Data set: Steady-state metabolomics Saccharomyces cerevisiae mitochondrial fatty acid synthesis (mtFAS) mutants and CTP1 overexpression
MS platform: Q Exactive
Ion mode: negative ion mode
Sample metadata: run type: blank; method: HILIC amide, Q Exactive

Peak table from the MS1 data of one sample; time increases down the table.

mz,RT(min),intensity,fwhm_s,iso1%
94.005,1.59,2.3e6,1,-
175.063,1.59,1.6e6,4,-
144.057,1.59,1.6e6,28,-
236.979,1.59,1.5e6,40,-
210.079,1.59,1.4e6,15,-
237.089,1.59,1.4e6,17,-
169.052,1.59,1.3e6,12,-
173.083,1.59,1.3e6,27,-
200.094,1.59,1.3e6,27,-
185.047,1.59,1.2e6,1,-
183.042,1.59,1.2e6,1,-
200.058,1.59,1.2e6,1,-
161.084,1.59,1.1e6,27,-
199.074,1.59,1.1e6,4,-
202.074,1.59,1.1e6,1,-
135.020,1.59,1.0e6,1,-
212.058,1.59,9.7e5,1,-
183.031,1.59,9.5e5,1,-
174.079,1.59,9.4e5,17,-
198.042,1.59,8.7e5,1,-
209.058,1.59,8.6e5,1,-
188.058,1.59,8.6e5,2,-
156.032,1.59,8.0e5,1,-
156.057,1.59,7.6e5,28,-
226.074,1.59,7.6e5,1,-
174.042,1.59,7.2e5,1,-
189.078,1.59,7.0e5,13,-
253.084,1.59,7.0e5,1,-
266.116,1.59,6.9e5,19,-
239.069,1.59,6.8e5,1,-
160.015,1.59,6.6e5,1,-
174.031,1.59,6.5e5,1,-
216.053,1.59,6.0e5,1,-
146.000,1.59,5.8e5,1,-
116.026,1.60,2.7e6,21,-
114.937,1.61,3.4e6,6,-
264.100,1.61,7.2e5,17,-
188.094,1.61,7.1e5,28,-
134.060,1.62,5.9e5,26,-
107.038,1.63,9.3e5,14,-
106.045,1.63,8.7e5,7,-
162.983,1.64,1.6e6,8,-
118.993,1.65,2.9e6,6,-
136.002,1.65,1.1e6,39,-
182.989,1.67,2.3e6,38,-
146.073,1.69,1.0e6,30,-
109.041,1.70,1.6e6,8,-
110.036,1.70,1.4e6,26,-
192.990,1.70,7.1e5,4,-
297.243,1.70,1.1e6,2,21
223.798,1.70,6.0e5,2,-
121.030,1.71,2.8e6,2,7
163.052,1.71,1.2e6,3,-
101.025,1.71,8.2e5,2,-
171.103,1.71,7.3e5,2,-
299.259,1.71,6.9e5,2,23
293.176,1.71,6.6e5,2,-
269.212,1.71,5.8e5,3,-
196.025,1.71,2.1e6,2,7
179.046,1.71,1.3e6,4,-
138.020,1.71,1.2e6,3,-
158.939,1.71,1.1e6,2,-
271.228,1.71,6.0e5,3,18
189.017,1.72,7.6e5,2,-
122.025,1.72,1.4e6,3,-
194.989,1.72,2.6e6,3,5
390.985,1.72,8.8e5,2,-
100.004,1.73,1.5e6,93,-
206.989,1.73,6.9e5,3,-
294.914,1.73,6.3e5,3,-
144.924,1.73,1.1e6,7,-
144.992,1.74,2.4e6,3,-
158.988,1.74,2.3e6,3,5
142.993,1.74,1.9e6,3,-
154.974,1.74,1.6e6,2,-
162.999,1.74,1.3e6,3,-
186.980,1.74,7.5e5,2,-
92.996,1.74,1.4e6,4,-
325.184,1.74,7.0e5,3,20
114.020,1.75,1.9e6,96,-
311.169,1.75,7.8e5,3,21
119.976,1.75,6.4e5,3,-
96.960,1.75,1.0e6,3,-
162.894,1.75,7.1e5,16,-
120.991,1.75,6.0e5,3,-
422.977,1.76,7.1e5,3,18
190.958,1.77,8.9e5,3,-
99.926,1.78,1.1e6,10,-
277.009,1.79,1.4e6,5,-
248.961,1.81,1.6e6,6,-
316.948,1.81,8.5e5,5,-
275.011,1.82,3.1e6,5,10
196.972,1.82,2.0e6,10,-
114.937,1.82,1.4e6,10,-
116.935,1.82,5.8e5,4,-
231.944,1.86,1.2e6,3,-
223.798,1.87,5.9e5,3,-
473.200,1.87,8.0e5,6,27
585.344,1.91,9.6e5,5,42
229.969,1.92,1.6e6,4,-
103.977,1.92,6.0e5,7,-
312.973,1.93,6.7e5,3,-
212.979,1.93,6.2e5,4,-
758.047,1.95,6.0e5,35,48
116.935,1.98,5.9e5,9,-
374.245,1.99,6.1e5,4,26
83.025,2.04,1.6e6,21,-
145.052,2.04,1.4e6,9,7
293.176,2.15,5.8e5,3,22
209.155,2.20,6.8e5,4,14
253.145,2.20,6.8e5,3,14
275.011,2.24,3.4e6,1,-
277.009,2.24,1.4e6,1,11
203.940,2.24,8.5e5,34,-
205.937,2.24,6.5e5,12,-
102.957,2.29,7.7e5,36,-
452.923,2.34,6.0e5,35,-
83.025,2.38,1.1e6,9,-
187.929,2.43,6.6e5,18,-
316.948,2.44,1.8e6,37,-
248.960,2.45,3.1e6,37,-
203.940,2.45,8.0e5,4,-
107.045,2.45,7.1e5,2,-
194.974,2.47,2.7e6,2,-
275.011,2.47,2.2e6,2,-
196.972,2.47,1.3e6,1,-
277.009,2.47,1.1e6,2,-
114.937,2.47,9.1e5,4,-
132.057,2.47,5.8e5,4,-
180.973,2.48,1.3e6,38,-
384.935,2.48,7.8e5,37,9
116.929,2.49,1.5e6,7,-
286.141,2.52,7.4e5,62,-
190.929,2.52,2.2e6,18,3
144.992,2.53,1.2e6,3,-
291.069,2.53,9.2e5,3,11
146.926,2.53,9.2e5,5,-
290.822,2.53,8.3e5,2,-
292.820,2.54,1.3e6,2,-
125.900,2.54,7.8e5,2,-
294.817,2.54,6.8e5,2,-
192.924,2.54,6.5e5,3,-
194.974,2.54,5.8e5,1,-
189.838,2.55,9.1e5,3,-
227.794,2.55,8.1e5,4,-
98.907,2.55,7.8e5,6,-
212.835,2.55,7.1e5,6,-
146.939,2.56,3.0e6,17,2
187.840,2.56,8.5e5,4,-
214.833,2.56,7.6e5,6,-
139.897,2.57,2.9e6,11,-
136.863,2.57,1.8e6,10,-
130.932,2.57,1.6e6,9,-
102.949,2.57,1.4e6,17,-
125.901,2.57,1.4e6,2,-
141.895,2.57,1.3e6,9,-
116.935,2.57,1.2e6,10,-
143.939,2.57,9.3e5,17,19
215.056,2.57,7.3e5,19,11
174.956,2.57,6.3e5,11,-
455.215,2.57,1.4e6,19,-
473.200,2.58,1.1e6,17,24
132.067,2.58,5.9e5,26,-
114.937,2.58,2.7e6,9,-
552.279,2.59,7.6e5,19,-
127.898,2.59,6.0e5,10,-
384.178,2.59,2.5e6,60,-
155.874,2.59,1.9e6,12,-
125.900,2.59,1.3e6,3,-
526.252,2.59,7.1e5,12,-
508.241,2.59,2.7e6,48,30
481.242,2.60,1.9e6,26,27
339.167,2.61,1.4e6,54,18
125.900,2.62,1.2e6,2,-
579.279,2.62,9.3e5,24,-
434.204,2.63,1.1e6,90,-
411.208,2.63,1.4e6,59,-
456.209,2.63,9.7e5,31,-
157.872,2.65,9.0e5,10,-
383.194,2.66,9.7e5,18,-
119.035,2.67,1.0e6,61,-
181.062,2.67,5.9e5,12,10
105.020,2.69,6.4e5,127,-
116.929,2.71,1.2e6,4,-
116.929,2.74,1.6e6,2,-
116.929,2.76,1.7e6,1,-
446.180,2.77,9.3e5,35,-
202.989,2.78,9.5e5,12,-
111.000,2.87,1.3e6,1,-
219.992,2.87,1.2e6,15,-
106.041,2.89,3.3e6,1,6
99.926,2.94,9.4e5,26,-
194.974,2.95,1.1e6,1,-
275.011,2.95,6.4e5,1,-
111.000,2.96,1.2e6,6,-
194.974,2.98,8.2e5,2,-
111.000,3.03,1.3e6,29,-
145.052,3.06,1.1e6,1,-
131.037,3.06,6.5e5,2,-
157.052,3.06,6.5e5,1,-
